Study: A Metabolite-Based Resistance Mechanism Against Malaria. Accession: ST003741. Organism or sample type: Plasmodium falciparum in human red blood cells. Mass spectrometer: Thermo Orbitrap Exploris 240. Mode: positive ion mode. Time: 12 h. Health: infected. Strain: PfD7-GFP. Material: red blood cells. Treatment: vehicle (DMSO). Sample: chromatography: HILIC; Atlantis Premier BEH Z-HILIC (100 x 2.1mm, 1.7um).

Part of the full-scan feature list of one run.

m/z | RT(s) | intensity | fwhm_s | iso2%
797.8933 | 789 | 5.6e4 | 4 | -
802.3143 | 790 | 7.7e4 | 11 | -
799.3164 | 791 | 1.2e5 | 5 | -
190.9569 | 791 | 1.1e5 | 23 | -
188.9573 | 791 | 9.8e4 | 26 | -
430.8610 | 793 | 1.8e5 | 13 | -
249.0713 | 793 | 1.3e5 | 10 | -
236.9565 | 793 | 8.1e4 | 45 | -
293.9068 | 793 | 7.9e4 | 16 | -
889.7033 | 793 | 6.5e4 | 10 | -
164.0080 | 793 | 6.5e4 | 35 | -
373.9108 | 794 | 8.4e4 | 14 | -
332.8842 | 795 | 7.7e4 | 15 | -
248.0873 | 795 | 7.5e4 | 9 | -
308.0637 | 796 | 2.0e5 | 6 | -
838.7752 | 796 | 7.9e4 | 10 | -
799.3691 | 796 | 7.7e4 | 6 | -
688.5012 | 796 | 7.3e4 | 4 | -
452.8429 | 796 | 5.7e4 | 10 | -
337.0506 | 797 | 1.7e5 | 25 | -
891.2366 | 797 | 8.2e4 | 8 | -
721.1915 | 797 | 6.1e4 | 13 | -
889.9982 | 798 | 7.3e4 | 6 | -
358.2078 | 798 | 8.1e4 | 9 | -
840.5006 | 799 | 1.1e5 | 5 | -
358.0292 | 799 | 9.1e4 | 15 | -
485.1982 | 800 | 9.5e4 | 11 | -
794.8429 | 800 | 6.5e4 | 11 | -
759.6015 | 800 | 5.7e4 | 10 | -
796.2084 | 801 | 7.5e4 | 16 | -
89.0973 | 802 | 1.5e5 | 12 | -
147.1080 | 802 | 6.8e4 | 6 | -
169.0944 | 803 | 1.7e5 | 10 | -
613.1580 | 803 | 8.6e4 | 136 | -
840.2758 | 803 | 8.2e4 | 16 | -
838.9972 | 803 | 7.2e4 | 6 | -
335.0731 | 803 | 6.3e4 | 6 | -
840.5557 | 803 | 5.9e4 | 6 | -
838.8321 | 803 | 5.9e4 | 5 | -
797.5285 | 803 | 5.7e4 | 5 | -
757.0003 | 803 | 5.6e4 | 10 | -
846.8323 | 804 | 1.2e5 | 7 | -
136.1061 | 804 | 1.2e5 | 6 | -
587.1479 | 804 | 8.4e4 | 6 | -
721.3345 | 804 | 7.2e4 | 6 | -
798.1573 | 804 | 6.9e4 | 10 | -
891.9991 | 804 | 6.5e4 | 7 | -
213.0978 | 805 | 5.1e5 | 6 | -
129.1020 | 805 | 1.3e5 | 10 | -
779.6082 | 805 | 1.0e5 | 9 | -
148.1095 | 805 | 9.6e4 | 7 | -
779.5172 | 805 | 9.5e4 | 9 | -
779.4252 | 805 | 8.8e4 | 6 | -
482.1525 | 805 | 8.5e4 | 9 | -
779.6997 | 805 | 7.9e4 | 7 | -
489.1711 | 805 | 6.7e4 | 6 | -
842.7203 | 805 | 6.5e4 | 7 | -
846.5532 | 806 | 6.7e4 | 17 | -
293.2177 | 806 | 6.1e4 | 6 | -
842.4992 | 807 | 8.7e4 | 11 | -
893.3529 | 807 | 6.4e4 | 14 | -
888.1745 | 807 | 6.2e4 | 6 | -
190.1256 | 807 | 5.8e4 | 37 | -
262.1393 | 808 | 1.2e5 | 13 | -
799.3687 | 808 | 9.6e4 | 6 | -
896.2914 | 808 | 8.1e4 | 8 | -
893.1160 | 808 | 7.2e4 | 13 | -
86.0962 | 809 | 2.7e5 | 11 | -
103.1227 | 809 | 2.6e5 | 9 | -
838.6649 | 809 | 7.2e4 | 6 | -
889.7627 | 809 | 6.3e4 | 14 | -
889.9388 | 809 | 6.0e4 | 6 | -
842.2214 | 809 | 5.9e4 | 14 | -
798.0005 | 810 | 7.7e4 | 22 | -
843.4431 | 810 | 7.4e4 | 13 | -
275.9340 | 810 | 7.3e4 | 11 | -
375.3211 | 811 | 1.8e5 | 17 | -
364.0646 | 811 | 1.4e5 | 18 | -
799.5274 | 811 | 1.2e5 | 5 | -
840.2214 | 811 | 6.1e4 | 9 | -
205.1179 | 812 | 1.8e5 | 7 | -
847.0529 | 812 | 7.5e4 | 7 | -
233.1856 | 812 | 5.7e4 | 15 | -
241.0307 | 813 | 1.0e5 | 7 | -
797.5264 | 813 | 9.7e4 | 8 | -
846.9999 | 813 | 8.2e4 | 9 | -
249.0449 | 813 | 7.9e4 | 7 | -
892.0569 | 813 | 6.7e4 | 4 | -
425.1960 | 813 | 5.6e4 | 12 | -
840.7213 | 814 | 6.5e4 | 13 | -
802.2086 | 814 | 5.6e4 | 10 | -
796.8951 | 815 | 3.3e5 | 5 | -
349.2074 | 815 | 1.4e5 | 7 | -
889.6438 | 815 | 9.7e4 | 8 | -
846.8863 | 815 | 9.2e4 | 19 | -
799.1051 | 815 | 8.6e4 | 7 | -
118.0860 | 816 | 5.0e5 | 162 | -
798.2105 | 816 | 8.2e4 | 9 | -
796.3677 | 816 | 6.3e4 | 6 | -
337.1712 | 817 | 4.6e5 | 13 | -
759.3017 | 817 | 1.4e5 | 11 | -
843.8892 | 817 | 9.4e4 | 12 | -
838.9427 | 817 | 9.0e4 | 19 | -
838.0523 | 817 | 7.7e4 | 15 | -
511.0955 | 817 | 7.1e4 | 7 | -
273.0365 | 818 | 2.3e5 | 16 | -
794.7325 | 818 | 7.7e4 | 7 | -
261.0366 | 819 | 8.4e4 | 14 | -
838.2166 | 819 | 5.7e4 | 10 | -
237.0154 | 820 | 2.0e5 | 12 | -
313.0289 | 820 | 1.3e5 | 16 | -
243.0260 | 820 | 8.1e4 | 20 | -
191.1023 | 820 | 5.9e4 | 6 | -
219.0049 | 821 | 2.2e5 | 17 | -
889.9989 | 821 | 1.1e5 | 18 | -
802.3142 | 821 | 7.8e4 | 19 | -
850.2800 | 821 | 6.6e4 | 10 | -
796.5265 | 821 | 6.6e4 | 12 | -
374.3006 | 822 | 9.6e4 | 10 | -
857.6690 | 822 | 6.3e4 | 23 | -
840.2758 | 823 | 9.5e4 | 6 | -
843.9448 | 823 | 8.5e4 | 7 | -
799.1571 | 823 | 7.6e4 | 14 | -
850.2236 | 823 | 7.5e4 | 15 | -
842.7211 | 823 | 7.5e4 | 13 | -
351.2054 | 823 | 5.7e5 | 7 | -
846.7760 | 823 | 1.3e5 | 13 | -
838.1070 | 823 | 1.1e5 | 29 | -
759.4513 | 823 | 1.1e5 | 9 | -
721.4300 | 823 | 8.9e4 | 6 | -
838.1633 | 823 | 8.5e4 | 24 | -
373.0141 | 823 | 7.8e4 | 12 | -
896.4091 | 824 | 1.6e5 | 7 | -
841.8900 | 824 | 1.2e5 | 6 | -
891.3541 | 824 | 8.9e4 | 4 | -
893.1150 | 824 | 8.8e4 | 10 | -
888.9984 | 824 | 7.6e4 | 6 | -
798.2097 | 824 | 7.3e4 | 7 | -
235.0219 | 824 | 6.4e4 | 6 | -
839.4980 | 824 | 6.1e4 | 12 | -
893.3538 | 824 | 6.0e4 | 6 | -
112.1119 | 824 | 5.7e4 | 5 | -
129.1384 | 825 | 2.2e5 | 6 | -
133.1002 | 825 | 1.5e5 | 6 | -
841.9988 | 825 | 1.2e5 | 5 | -
147.1619 | 825 | 1.1e5 | 5 | -
483.1219 | 825 | 9.1e4 | 6 | -
891.6443 | 825 | 8.7e4 | 16 | -
847.0528 | 825 | 7.1e4 | 5 | -
799.6333 | 825 | 7.0e4 | 13 | -
848.8839 | 825 | 6.8e4 | 7 | -
793.8927 | 825 | 6.7e4 | 18 | -
155.0788 | 825 | 6.3e4 | 9 | -
837.2217 | 825 | 6.2e4 | 6 | -
174.1597 | 825 | 5.9e4 | 10 | -
850.3362 | 826 | 1.3e5 | 11 | -
357.2161 | 826 | 1.1e5 | 5 | -
116.0897 | 826 | 1.1e5 | 6 | -
203.2226 | 826 | 1.1e5 | 4 | -
265.1866 | 826 | 1.0e5 | 4 | -
133.1002 | 826 | 9.9e4 | 8 | -
138.1137 | 826 | 8.8e4 | 7 | -
888.1731 | 826 | 8.1e4 | 7 | -
798.1584 | 826 | 7.3e4 | 13 | -
842.1097 | 826 | 6.4e4 | 5 | -
892.1170 | 826 | 6.2e4 | 13 | -
146.1612 | 826 | 5.9e4 | 4 | -
385.1451 | 826 | 5.8e4 | 6 | -
896.2918 | 827 | 1.2e5 | 6 | -
688.4103 | 827 | 1.1e5 | 9 | -
888.1148 | 827 | 1.1e5 | 5 | -
893.4123 | 827 | 8.4e4 | 11 | -
793.9973 | 827 | 8.0e4 | 6 | -
309.2266 | 827 | 5.6e4 | 152 | -
896.5851 | 828 | 1.4e5 | 6 | -
889.8802 | 828 | 1.3e5 | 16 | -
888.0560 | 828 | 1.0e5 | 18 | -
889.6451 | 828 | 7.9e4 | 13 | -
799.6851 | 828 | 5.8e4 | 16 | -
794.6828 | 828 | 5.7e4 | 20 | -
206.0548 | 829 | 1.1e5 | 58 | -
797.9996 | 829 | 1.1e5 | 14 | -
779.6090 | 829 | 7.9e4 | 7 | -
797.9475 | 829 | 7.8e4 | 12 | -
802.4183 | 829 | 7.1e4 | 23 | -
839.7751 | 829 | 6.2e4 | 6 | -
185.0763 | 830 | 2.4e5 | 70 | -
893.1155 | 830 | 8.5e4 | 4 | -
800.1556 | 830 | 7.4e4 | 9 | -
802.5249 | 830 | 6.9e4 | 6 | -
892.1750 | 831 | 1.1e5 | 6 | -
849.6101 | 831 | 6.0e4 | 8 | -
721.1907 | 832 | 1.4e5 | 5 | -
839.4431 | 832 | 7.1e4 | 18 | -
793.9454 | 832 | 6.8e4 | 7 | -
896.4687 | 833 | 1.8e5 | 8 | -
837.2740 | 833 | 6.8e4 | 8 | -
842.8316 | 833 | 6.1e4 | 8 | -
805.5822 | 834 | 9.9e4 | 18 | -
757.7018 | 834 | 8.8e4 | 9 | -
